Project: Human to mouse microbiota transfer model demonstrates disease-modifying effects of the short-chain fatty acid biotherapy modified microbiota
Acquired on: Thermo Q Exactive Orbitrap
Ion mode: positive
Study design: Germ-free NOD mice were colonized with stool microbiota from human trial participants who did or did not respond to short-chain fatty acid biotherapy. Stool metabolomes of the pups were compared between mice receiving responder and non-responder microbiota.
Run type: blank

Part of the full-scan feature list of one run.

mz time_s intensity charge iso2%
132.966 1557 2.0e5 - -
256.166 1557 1.9e5 - -
212.014 1557 1.6e5 - -
143.071 1558 9.1e4 - -
212.134 1560 4.3e5 - -
212.051 1560 8.5e4 - -
148.944 1564 9.3e4 - -
212.140 1565 1.6e5 - -
240.895 1565 8.6e4 - -
212.182 1567 1.3e5 - -
277.950 1567 1.1e5 - -
228.123 1567 1.0e5 - -
212.068 1571 3.6e5 - -
212.176 1572 1.8e5 - -
307.213 1572 1.0e5 - -
212.009 1575 9.8e4 - -
101.984 1581 1.4e5 - -
212.112 1582 3.8e5 - -
88.076 1582 1.8e5 - -
118.035 1582 1.2e5 - -
99.040 1583 9.2e4 - -
102.022 1585 1.2e5 - -
259.940 1586 1.6e5 - -
206.935 1586 1.1e5 - -
212.019 1587 1.3e5 - -
114.956 1589 1.8e5 - -
303.929 1590 1.5e5 - -
173.993 1590 1.3e5 - -
212.134 1593 3.7e5 - -
212.010 1593 1.3e5 - -
212.051 1593 1.3e5 - -
170.926 1595 1.6e5 - -
212.112 1596 3.6e5 - -
471.354 1598 1.1e5 - -
212.056 1600 2.7e5 - -
281.922 1602 1.6e5 - -
280.887 1604 1.1e5 - -
212.019 1605 1.3e5 - -
204.901 1605 1.1e5 - -
101.025 1605 1.0e5 - -
